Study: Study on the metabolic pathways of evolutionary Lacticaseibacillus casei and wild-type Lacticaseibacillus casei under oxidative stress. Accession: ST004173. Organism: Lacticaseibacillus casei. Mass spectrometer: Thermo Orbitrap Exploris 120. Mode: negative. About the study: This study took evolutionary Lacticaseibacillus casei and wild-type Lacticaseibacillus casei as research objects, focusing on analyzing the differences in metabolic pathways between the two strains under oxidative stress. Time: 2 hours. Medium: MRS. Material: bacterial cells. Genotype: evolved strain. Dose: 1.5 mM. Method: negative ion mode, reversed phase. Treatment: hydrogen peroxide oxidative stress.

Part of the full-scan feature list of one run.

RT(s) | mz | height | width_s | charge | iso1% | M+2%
186 | 375.1888 | 1.2e6 | 2 | 1 | 18 | -
186 | 901.3773 | 1.2e6 | 2 | 2 | 72 | -
186 | 348.1203 | 8.2e5 | 2 | - | - | -
186 | 397.1744 | 8.1e5 | 2 | - | - | -
186 | 949.4404 | 7.5e5 | 2 | 2 | 107 | -
186 | 617.2615 | 7.5e5 | 3 | 1 | 51 | -
186 | 318.1673 | 6.6e5 | 2 | - | - | -
186 | 776.3375 | 5.5e5 | 3 | 2 | 92 | -
186 | 657.3226 | 5.2e5 | 3 | - | - | -
186 | 359.0622 | 5.1e5 | 2 | - | - | -
186 | 590.2704 | 4.7e5 | 3 | - | - | -
186 | 799.3600 | 4.7e5 | 3 | 1 | 47 | -
186 | 847.3325 | 4.4e5 | 2 | 1 | 40 | -
186 | 781.3514 | 4.4e5 | 1 | 2 | 75 | -
186 | 751.8073 | 3.1e6 | 2 | 2 | 85 | -
186 | 806.3341 | 2.9e6 | 2 | 1 | 40 | -
186 | 322.1413 | 7.9e5 | 2 | - | - | -
186 | 800.8309 | 6.6e5 | 3 | 2 | 88 | -
186 | 308.1256 | 4.9e5 | 3 | - | - | -
186 | 556.2744 | 1.6e6 | 8 | - | - | -
186 | 992.3969 | 1.5e6 | 3 | 1 | 52 | 21
186 | 286.1775 | 1.0e6 | 3 | - | - | -
186 | 658.3047 | 8.6e5 | 3 | 1 | 40 | -
186 | 724.3650 | 7.5e5 | 2 | 1 | 30 | -
187 | 332.1258 | 8.0e5 | 2 | 1 | 19 | -
187 | 358.1986 | 7.4e5 | 2 | - | - | -
187 | 549.2796 | 6.9e5 | 4 | 1 | 29 | -
187 | 336.1569 | 6.8e5 | 2 | - | - | -
187 | 501.2321 | 2.0e6 | 2 | 1 | 22 | -
187 | 464.1928 | 4.8e5 | 2 | - | - | -
187 | 893.9007 | 4.1e5 | 2 | 2 | 114 | -
187 | 826.3599 | 1.9e6 | 3 | 1 | 44 | 15
187 | 624.3006 | 1.7e6 | 3 | 1 | 36 | -
187 | 611.3167 | 1.7e6 | 2 | 1 | 31 | -
187 | 557.2570 | 8.1e5 | 4 | - | - | -
187 | 680.7947 | 5.0e5 | 2 | 2 | 69 | -
187 | 722.3490 | 4.9e5 | 2 | - | - | -
187 | 366.1674 | 4.4e5 | 2 | - | - | -
188 | 258.1462 | 2.8e6 | 2 | 1 | 12 | -
188 | 640.2952 | 1.6e6 | 2 | 1 | 34 | -
188 | 750.3060 | 1.3e6 | 2 | 1 | 30 | -
188 | 259.1303 | 9.8e5 | 2 | - | - | -
188 | 573.2508 | 6.3e5 | 2 | - | - | -
188 | 752.3593 | 6.0e5 | 3 | - | - | -
188 | 300.1932 | 5.4e5 | 2 | - | - | -
188 | 865.8859 | 5.2e5 | 3 | 2 | 101 | -
188 | 201.1247 | 4.7e5 | 2 | - | - | -
188 | 469.2064 | 4.3e5 | 2 | - | - | -
188 | 582.2534 | 3.4e6 | 3 | 1 | 31 | -
188 | 357.2509 | 7.4e5 | 4 | - | - | -
188 | 314.1361 | 6.9e5 | 2 | - | - | -
188 | 667.3427 | 6.6e5 | 2 | 1 | 33 | -
188 | 902.4012 | 5.2e5 | 4 | - | - | -
188 | 875.4296 | 5.1e5 | 2 | 1 | 49 | -
188 | 602.2805 | 5.1e5 | 3 | - | - | -
188 | 355.1625 | 2.0e6 | 2 | - | - | -
188 | 403.1839 | 7.8e5 | 6 | - | - | -
188 | 394.1622 | 7.1e5 | 3 | - | - | -
188 | 600.3004 | 6.3e5 | 2 | - | - | -
188 | 775.3504 | 5.5e5 | 2 | 2 | 68 | -
188 | 332.1465 | 5.0e5 | 2 | - | - | -
188 | 456.1743 | 1.2e6 | 3 | 1 | 18 | -
188 | 374.1728 | 9.8e5 | 3 | 1 | 24 | -
188 | 293.1510 | 8.3e5 | 2 | - | - | -
188 | 535.2268 | 7.1e5 | 2 | - | - | -
188 | 251.1138 | 5.5e5 | 2 | - | - | -
188 | 449.2045 | 5.1e5 | 1 | - | - | -
188 | 727.3277 | 4.7e5 | 7 | - | - | -
189 | 330.1674 | 2.2e6 | 4 | 1 | 18 | -
189 | 526.2641 | 1.7e6 | 3 | 1 | 19 | -
189 | 302.1725 | 1.5e6 | 2 | 1 | 18 | -
189 | 387.1892 | 7.1e5 | 3 | - | - | -
189 | 372.2139 | 6.7e5 | 2 | - | - | -
189 | 736.3646 | 6.3e5 | 2 | 1 | 30 | -
189 | 334.1414 | 6.1e5 | 3 | - | - | -
189 | 568.2387 | 5.7e5 | 2 | - | - | -
189 | 540.2309 | 4.6e5 | 2 | - | - | -
189 | 461.1887 | 4.2e5 | 6 | - | - | -
189 | 551.6878 | 2.4e6 | 2 | 2 | 53 | -
189 | 682.2585 | 2.0e6 | 2 | 1 | 35 | -
189 | 288.1568 | 1.7e6 | 2 | 1 | 13 | -
189 | 320.1619 | 1.4e6 | 2 | 1 | 17 | -
189 | 324.1305 | 9.9e5 | 2 | - | - | -
189 | 373.2089 | 9.7e5 | 2 | - | - | -
189 | 183.1141 | 9.3e5 | 2 | - | - | -
189 | 263.0807 | 8.7e5 | 2 | - | - | -
189 | 610.2489 | 7.4e5 | 3 | - | - | -
189 | 431.1951 | 6.3e5 | 2 | - | - | -
189 | 788.8479 | 5.6e5 | 2 | 2 | 94 | -
189 | 389.1929 | 5.6e5 | 8 | - | - | -
189 | 512.2729 | 4.7e5 | 2 | - | - | -
189 | 614.2799 | 3.4e6 | 2 | 1 | 27 | 7
189 | 841.3783 | 2.5e6 | 2 | 2 | 85 | -
189 | 161.0821 | 1.1e6 | 2 | - | - | -
189 | 629.2793 | 6.3e5 | 2 | 1 | 39 | -
189 | 332.1831 | 5.4e5 | 2 | - | - | -
189 | 515.2480 | 5.4e5 | 3 | - | - | -
190 | 762.3505 | 2.6e6 | 3 | 1 | 44 | 14
190 | 378.1673 | 1.3e6 | 2 | 1 | 20 | -
190 | 420.1416 | 8.1e5 | 2 | - | - | -
190 | 541.2268 | 7.4e5 | 3 | - | - | -
190 | 292.1306 | 7.3e5 | 2 | - | - | -
190 | 235.1091 | 6.7e5 | 2 | - | - | -
190 | 265.1197 | 6.4e5 | 1 | - | - | -
190 | 552.2434 | 5.9e5 | 2 | - | - | -
190 | 660.3129 | 5.8e5 | 4 | 2 | 42 | -
190 | 728.3616 | 5.6e5 | 2 | - | - | -
190 | 634.2484 | 5.3e5 | 2 | 1 | 28 | -
190 | 668.2905 | 4.8e5 | 2 | 1 | 58 | -
190 | 273.1095 | 4.2e5 | 2 | - | - | -
190 | 341.1832 | 2.5e6 | 2 | 1 | 17 | -
190 | 965.4714 | 2.4e6 | 2 | 1 | 47 | 14
190 | 638.2802 | 2.4e6 | 2 | 1 | 34 | -
190 | 426.2360 | 2.0e6 | 2 | 1 | 19 | -
190 | 342.1308 | 1.3e6 | 2 | 1 | 14 | -
190 | 251.1040 | 1.1e6 | 2 | - | - | -
190 | 460.2053 | 1.0e6 | 3 | 1 | 44 | -
190 | 470.2624 | 8.2e5 | 2 | 1 | 28 | -
190 | 412.1840 | 7.5e5 | 3 | - | - | -
190 | 484.2066 | 7.2e5 | 3 | - | - | -
190 | 459.2467 | 7.1e5 | 2 | - | - | -
190 | 993.4665 | 5.5e5 | 3 | 1 | 77 | -
190 | 589.2604 | 5.2e5 | 2 | 2 | 78 | -
190 | 409.2459 | 2.2e6 | 3 | 1 | 23 | -
190 | 835.3593 | 1.1e6 | 2 | 1 | 40 | -
190 | 470.1906 | 9.9e5 | 3 | 1 | 21 | -
190 | 385.1732 | 9.3e5 | 2 | - | - | -
190 | 388.1728 | 2.3e6 | 2 | 1 | 16 | -
190 | 937.9136 | 1.7e6 | 2 | 2 | 126 | -
190 | 336.1205 | 1.1e6 | 2 | 1 | 22 | -
190 | 679.3068 | 9.4e5 | 2 | 1 | 39 | -
190 | 457.2296 | 8.7e5 | 2 | - | - | -
190 | 697.3168 | 7.2e5 | 2 | 1 | 33 | 21
190 | 316.1880 | 6.6e5 | 2 | - | - | -
190 | 290.0885 | 4.7e5 | 2 | - | - | -
191 | 569.2585 | 2.5e6 | 3 | 1 | 31 | -
191 | 784.3496 | 1.8e6 | 3 | 1 | 38 | -
191 | 577.2268 | 9.1e5 | 3 | 1 | 30 | -
191 | 855.3868 | 9.1e5 | 3 | 1 | 51 | 20
191 | 807.4027 | 8.0e5 | 2 | - | - | -
191 | 431.1787 | 6.8e5 | 5 | 1 | 28 | -
191 | 881.4013 | 6.5e5 | 2 | 1 | 68 | -
191 | 386.2044 | 6.5e5 | 2 | - | - | -
191 | 393.1415 | 6.4e5 | 2 | - | - | -
191 | 682.3545 | 6.0e5 | 3 | - | - | -
191 | 408.1418 | 5.3e5 | 2 | - | - | -
191 | 469.2420 | 1.2e6 | 2 | 1 | 18 | -
191 | 556.2618 | 1.1e6 | 2 | - | - | -
191 | 389.0729 | 1.1e6 | 2 | - | - | -
191 | 920.4130 | 8.7e5 | 2 | 1 | 52 | -
191 | 360.1778 | 7.3e5 | 2 | - | - | -
191 | 344.2191 | 6.2e5 | 2 | - | - | -
191 | 612.3000 | 5.9e5 | 4 | - | - | -
191 | 808.3908 | 4.2e5 | 3 | - | - | -
191 | 502.2160 | 2.6e6 | 2 | 1 | 25 | -
191 | 484.2418 | 2.1e6 | 2 | 1 | 24 | -
191 | 344.1829 | 1.6e6 | 2 | 1 | 16 | -
191 | 829.3705 | 1.3e6 | 2 | 1 | 46 | 16
191 | 427.2202 | 1.1e6 | 3 | - | - | -
191 | 278.1150 | 1.1e6 | 2 | 1 | 13 | -
191 | 260.1043 | 1.0e6 | 2 | - | - | -
191 | 711.3305 | 1.0e6 | 3 | 1 | 39 | -
191 | 903.3866 | 9.0e5 | 3 | 1 | 49 | 26
191 | 710.3496 | 8.6e5 | 2 | - | - | -
191 | 939.4120 | 6.1e5 | 3 | - | - | -
191 | 584.3027 | 5.8e5 | 3 | - | - | -
191 | 622.3218 | 4.8e5 | 2 | - | - | -
191 | 587.2687 | 4.8e5 | 4 | - | - | -
192 | 366.1309 | 1.6e6 | 2 | 1 | 22 | -
192 | 543.2430 | 1.3e6 | 3 | 1 | 17 | -
192 | 671.3021 | 1.1e6 | 4 | 1 | 33 | -
192 | 978.4558 | 7.7e5 | 3 | 1 | 48 | -
192 | 391.1390 | 4.2e5 | 2 | - | - | -
192 | 449.2045 | 3.1e6 | 2 | 1 | 24 | -
192 | 369.1782 | 2.8e6 | 2 | 1 | 20 | -
192 | 632.2696 | 1.1e6 | 2 | 1 | 36 | -
192 | 298.1412 | 1.0e6 | 2 | - | - | -
192 | 308.1256 | 7.6e5 | 2 | - | - | -
192 | 555.2788 | 5.9e5 | 2 | - | - | -
192 | 783.3545 | 5.0e5 | 3 | - | - | -
192 | 358.1985 | 4.6e5 | 2 | - | - | -
192 | 293.1511 | 4.2e5 | 2 | - | - | -
192 | 328.1518 | 2.7e6 | 2 | 1 | 12 | -
192 | 259.1302 | 2.0e6 | 2 | 1 | 10 | -
192 | 376.1880 | 1.4e6 | 3 | 1 | 18 | -
192 | 664.2690 | 1.2e6 | 3 | 1 | 29 | -
192 | 495.2578 | 8.5e5 | 3 | 1 | 19 | -
192 | 685.3149 | 6.1e5 | 4 | - | - | -
192 | 293.1147 | 5.7e5 | 2 | - | - | -
192 | 559.6851 | 5.7e5 | 3 | 2 | 52 | -
192 | 83.0251 | 5.6e5 | 2 | - | - | -
192 | 372.1415 | 5.4e5 | 3 | - | - | -
192 | 391.2094 | 4.8e5 | 3 | - | - | -
192 | 526.2166 | 4.4e5 | 2 | - | - | -
192 | 651.2559 | 4.2e5 | 2 | - | - | -
192 | 674.3016 | 4.1e5 | 2 | - | - | -
192 | 608.3058 | 1.4e6 | 2 | 1 | 37 | -
192 | 628.2931 | 1.1e6 | 2 | 1 | 37 | -
192 | 627.3123 | 8.1e5 | 4 | - | - | -
192 | 542.2133 | 5.0e5 | 2 | 1 | 56 | -
192 | 560.2396 | 4.8e5 | 2 | - | - | -
192 | 695.3358 | 4.4e5 | 4 | - | - | -
193 | 604.2473 | 1.8e6 | 2 | - | - | -
193 | 470.2261 | 1.5e6 | 2 | 1 | 22 | -
193 | 885.9024 | 1.1e6 | 2 | 2 | 109 | -
193 | 598.2852 | 6.0e5 | 3 | - | - | -
193 | 544.2652 | 5.5e5 | 2 | - | - | -
193 | 387.2250 | 5.2e5 | 3 | - | - | -
193 | 541.2629 | 2.0e6 | 3 | 1 | 25 | -
193 | 693.3227 | 1.3e6 | 2 | 1 | 28 | -
193 | 604.2778 | 1.3e6 | 2 | 1 | 35 | -
193 | 786.3658 | 1.1e6 | 2 | - | - | -
193 | 735.2261 | 8.2e5 | 2 | 1 | 27 | -
193 | 718.8202 | 7.3e5 | 2 | 2 | 54 | -
193 | 322.1414 | 6.7e5 | 3 | - | - | -
193 | 601.3031 | 4.8e5 | 2 | - | - | -
193 | 229.1560 | 1.5e6 | 2 | - | - | -
193 | 343.1989 | 1.3e6 | 2 | - | - | -
193 | 261.0884 | 1.2e6 | 2 | - | - | -
193 | 729.3442 | 7.6e5 | 2 | 1 | 26 | -
193 | 527.2474 | 7.4e5 | 8 | - | - | -
193 | 274.1201 | 7.0e5 | 2 | - | - | -
193 | 483.2575 | 6.1e5 | 3 | - | - | -
193 | 397.2461 | 5.9e5 | 2 | - | - | -
193 | 431.2149 | 5.5e5 | 2 | - | - | -
193 | 393.1896 | 4.8e5 | 2 | - | - | -
194 | 691.2357 | 2.9e6 | 2 | 1 | 28 | -
194 | 279.0990 | 2.3e6 | 2 | 1 | 16 | -
194 | 456.2469 | 2.1e6 | 2 | 1 | 24 | -
194 | 474.2214 | 1.0e6 | 3 | - | - | -
194 | 372.2141 | 9.9e5 | 2 | - | - | -
194 | 691.3064 | 7.0e5 | 3 | 1 | 42 | -
194 | 443.1932 | 6.5e5 | 2 | - | - | -
194 | 556.2752 | 6.2e5 | 2 | - | - | -
194 | 596.2727 | 5.1e5 | 3 | 2 | 66 | -
194 | 201.1247 | 4.9e5 | 2 | - | - | -
194 | 744.7169 | 4.4e5 | 4 | 2 | 59 | -
194 | 356.1465 | 2.8e6 | 2 | 1 | 16 | -
194 | 459.2104 | 6.1e5 | 2 | - | - | -
194 | 600.3006 | 4.3e5 | 2 | - | - | -
194 | 778.3457 | 1.1e6 | 2 | 1 | 31 | 16
194 | 454.2309 | 8.8e5 | 5 | - | - | -
194 | 550.2509 | 6.9e5 | 2 | 2 | 45 | -
194 | 614.3524 | 6.9e5 | 4 | - | - | -
194 | 569.2947 | 3.1e6 | 2 | 1 | 31 | 8
194 | 884.4023 | 2.7e6 | 2 | 1 | 41 | -
194 | 355.1989 | 2.4e6 | 2 | 1 | 17 | -
194 | 509.2735 | 2.3e6 | 2 | 1 | 26 | -
194 | 369.2146 | 2.2e6 | 2 | 1 | 18 | -
194 | 633.2905 | 2.1e6 | 2 | 1 | 40 | -
194 | 608.2250 | 1.6e6 | 2 | 1 | 28 | -
194 | 156.1032 | 1.0e6 | 3 | - | - | -
194 | 495.2232 | 9.0e5 | 2 | 1 | 23 | -
194 | 365.1571 | 7.2e5 | 2 | - | - | -
194 | 754.3775 | 5.5e5 | 3 | 1 | 47 | -
194 | 802.8662 | 4.2e5 | 3 | 2 | 85 | -
195 | 222.0774 | 2.4e6 | 2 | 1 | 15 | -
195 | 679.3426 | 6.2e5 | 2 | 1 | 46 | -
195 | 314.1726 | 5.7e5 | 5 | - | - | -
195 | 553.3002 | 5.3e5 | 2 | - | - | -
195 | 866.3771 | 5.3e5 | 3 | 2 | 125 | -
195 | 804.3642 | 4.4e5 | 3 | - | - | -
195 | 475.2237 | 3.3e6 | 2 | 1 | 25 | -
195 | 284.1619 | 2.0e6 | 5 | 1 | 16 | -
195 | 158.0824 | 1.8e6 | 2 | - | - | -
195 | 246.1350 | 1.5e6 | 4 | 1 | 15 | -
195 | 552.2318 | 8.8e5 | 3 | 1 | 31 | -
195 | 809.8779 | 8.6e5 | 2 | 2 | 62 | -
195 | 209.0457 | 7.3e5 | 2 | - | - | -
195 | 437.1794 | 6.6e5 | 3 | - | - | -
195 | 405.1778 | 4.7e5 | 2 | - | - | -
195 | 397.1256 | 4.5e5 | 2 | - | - | -
195 | 320.1619 | 4.4e5 | 2 | - | - | -
195 | 812.3818 | 1.1e6 | 2 | 1 | 46 | -
195 | 350.1359 | 1.1e6 | 3 | - | - | -
195 | 407.1570 | 9.1e5 | 2 | - | - | -
195 | 284.1255 | 8.9e5 | 3 | - | - | -
195 | 509.2382 | 4.8e5 | 2 | - | - | -
195 | 344.2191 | 4.6e5 | 2 | - | - | -
195 | 457.1947 | 7.5e5 | 3 | - | - | -
195 | 380.1466 | 6.5e5 | 3 | - | - | -
195 | 656.3633 | 5.3e5 | 2 | - | - | -
196 | 663.3008 | 1.8e6 | 2 | 1 | 40 | -
196 | 844.8670 | 1.2e6 | 3 | 1 | 58 | -
196 | 298.1775 | 1.1e6 | 7 | 1 | 17 | -
196 | 499.2166 | 8.9e5 | 3 | 1 | 19 | -
196 | 934.4668 | 7.8e5 | 2 | 1 | 51 | -
196 | 751.3285 | 7.4e5 | 2 | 1 | 46 | -
196 | 292.1306 | 6.8e5 | 2 | - | - | -
196 | 501.1841 | 5.7e5 | 3 | - | - | -
196 | 657.2746 | 5.4e5 | 2 | 2 | 76 | -
196 | 585.2886 | 4.5e5 | 2 | - | - | -
196 | 553.2634 | 4.4e5 | 4 | - | - | -
196 | 640.2959 | 3.5e6 | 2 | 1 | 28 | -
196 | 369.1781 | 1.7e6 | 2 | 1 | 18 | -
196 | 364.1283 | 1.6e6 | 2 | 1 | 16 | 31
196 | 864.4609 | 6.3e5 | 2 | 1 | 51 | -
196 | 780.8524 | 6.1e5 | 2 | 2 | 78 | -
196 | 293.1509 | 4.9e5 | 2 | - | - | -
196 | 74.7046 | 4.6e5 | 2 | - | - | -
196 | 656.2910 | 4.4e5 | 5 | - | - | -
196 | 71.3683 | 4.4e5 | 2 | - | - | -
196 | 303.0626 | 1.6e6 | 2 | 1 | 18 | -
196 | 638.2797 | 1.4e6 | 3 | 2 | 62 | -
196 | 596.3055 | 1.3e6 | 2 | 1 | 36 | -
196 | 336.1205 | 1.1e6 | 3 | 1 | 16 | -
196 | 385.2094 | 1.0e6 | 5 | - | - | -
196 | 585.2533 | 9.5e5 | 3 | 1 | 17 | -
196 | 415.2202 | 8.5e5 | 6 | 1 | 18 | -
196 | 413.2046 | 8.2e5 | 5 | - | - | -
196 | 566.2946 | 5.5e5 | 2 | - | - | -
197 | 997.4604 | 1.5e6 | 2 | 1 | 49 | 16
197 | 426.1996 | 1.2e6 | 2 | 1 | 21 | -
197 | 833.4194 | 1.0e6 | 3 | 1 | 41 | -
197 | 954.4587 | 8.6e5 | 2 | 1 | 49 | -
197 | 513.2684 | 7.3e5 | 3 | 1 | 25 | -
197 | 900.9514 | 6.8e5 | 2 | 2 | 93 | -
197 | 397.2213 | 5.5e5 | 2 | - | - | -
197 | 295.1402 | 5.0e5 | 2 | - | - | -
197 | 371.1940 | 4.8e5 | 4 | - | - | -
197 | 261.1247 | 3.5e6 | 2 | 1 | 16 | -
197 | 472.2419 | 3.1e6 | 2 | 1 | 25 | -
197 | 365.1567 | 1.1e6 | 2 | - | - | -
197 | 539.2482 | 6.2e5 | 3 | - | - | -
197 | 78.1457 | 4.8e5 | 2 | - | - | -
197 | 567.2410 | 4.3e5 | 2 | - | - | -
197 | 710.3499 | 4.3e5 | 3 | - | - | -
197 | 872.4393 | 3.3e6 | 2 | 2 | 102 | -
197 | 580.3106 | 3.2e6 | 2 | 1 | 31 | -
197 | 776.3962 | 1.4e6 | 2 | 1 | 42 | 11
197 | 829.3877 | 8.4e5 | 2 | 1 | 49 | -
197 | 551.2841 | 5.8e5 | 2 | 1 | 27 | -
197 | 523.2528 | 5.7e5 | 2 | - | - | -
197 | 498.2215 | 5.5e5 | 4 | - | - | -
197 | 594.3267 | 5.3e5 | 2 | - | - | -
197 | 729.3952 | 4.5e5 | 2 | - | - | -
197 | 470.2617 | 4.5e5 | 3 | - | - | -
197 | 877.4442 | 3.0e6 | 2 | 1 | 46 | 12
197 | 326.2089 | 1.9e6 | 5 | 1 | 18 | -
197 | 216.0879 | 1.1e6 | 2 | - | - | -
197 | 514.2162 | 9.7e5 | 3 | 1 | 25 | -
197 | 371.2666 | 6.7e5 | 5 | 1 | 21 | -
197 | 852.8635 | 5.7e5 | 2 | 2 | 107 | -
197 | 263.1409 | 5.0e5 | 2 | - | - | -
197 | 600.2648 | 4.6e5 | 2 | - | - | -
198 | 667.3428 | 2.2e6 | 2 | 1 | 33 | -
198 | 343.1988 | 1.8e6 | 3 | 1 | 14 | -
198 | 628.3115 | 1.5e6 | 3 | 1 | 39 | -
198 | 314.2089 | 1.5e6 | 2 | 1 | 20 | -
198 | 308.1355 | 9.9e5 | 2 | - | - | -
198 | 754.3394 | 6.9e5 | 3 | 1 | 39 | -
198 | 667.3063 | 6.6e5 | 3 | 1 | 35 | -
198 | 403.1722 | 5.7e5 | 2 | - | - | -
198 | 315.0661 | 5.2e5 | 2 | - | - | -
198 | 867.4243 | 5.2e5 | 2 | 1 | 48 | -
198 | 622.3212 | 4.9e5 | 3 | 1 | 51 | -
198 | 411.1887 | 4.2e5 | 6 | - | - | -
198 | 451.1474 | 1.9e6 | 4 | 1 | 26 | -
198 | 738.3802 | 1.3e6 | 2 | 1 | 39 | -
198 | 741.3418 | 1.2e6 | 2 | 1 | 47 | -
198 | 801.8944 | 5.6e5 | 2 | 2 | 78 | -
198 | 438.2362 | 5.4e5 | 3 | - | - | -
198 | 566.2593 | 4.7e5 | 4 | - | - | -
198 | 230.1149 | 4.6e5 | 1 | - | - | -
198 | 683.3715 | 1.3e6 | 3 | 1 | 31 | -
198 | 716.3489 | 7.6e5 | 2 | 1 | 35 | 57
198 | 571.2740 | 6.9e5 | 3 | - | - | -
198 | 350.1723 | 5.8e5 | 2 | - | - | -
198 | 796.3863 | 5.3e5 | 2 | 1 | 33 | -
198 | 901.4023 | 5.0e5 | 4 | 1 | 72 | -
198 | 698.2537 | 5.0e5 | 3 | - | - | -
198 | 442.1947 | 4.3e5 | 3 | - | - | -
199 | 293.1146 | 3.2e6 | 2 | 1 | 16 | -
199 | 381.1781 | 3.0e6 | 2 | 1 | 18 | -
199 | 440.2518 | 1.8e6 | 3 | 1 | 21 | -
199 | 342.1672 | 1.7e6 | 2 | 1 | 16 | -
199 | 722.3012 | 1.6e6 | 2 | 1 | 42 | -
199 | 455.0978 | 1.2e6 | 2 | 1 | 21 | -
199 | 240.1356 | 9.6e5 | 2 | - | - | -
199 | 448.2303 | 9.6e5 | 3 | - | - | -
199 | 995.9563 | 8.3e5 | 2 | 2 | 86 | -
199 | 836.8699 | 7.2e5 | 2 | 2 | 70 | -
199 | 771.3737 | 5.1e5 | 2 | - | - | -
199 | 429.1995 | 4.8e5 | 6 | - | - | -
199 | 862.4440 | 2.6e6 | 2 | 1 | 49 | -
199 | 452.2155 | 2.3e6 | 2 | - | - | -
199 | 215.1039 | 6.5e5 | 2 | - | - | -
199 | 517.2420 | 6.5e5 | 2 | - | - | -
199 | 290.1152 | 5.6e5 | 2 | - | - | -
199 | 989.5080 | 5.2e5 | 3 | - | - | -
199 | 399.2251 | 4.9e5 | 4 | - | - | -
199 | 717.8365 | 4.9e5 | 2 | 2 | 89 | -
199 | 213.0883 | 4.6e5 | 2 | - | - | -
199 | 528.2318 | 4.3e5 | 5 | - | - | -
199 | 450.2093 | 4.3e5 | 3 | - | - | -
199 | 341.1468 | 4.1e5 | 3 | - | - | -
199 | 370.1622 | 3.5e6 | 2 | 1 | 14 | -
199 | 425.2050 | 2.7e6 | 2 | - | - | -
199 | 322.1541 | 1.5e6 | 2 | 1 | 13 | -
199 | 447.2252 | 9.8e5 | 2 | - | - | -
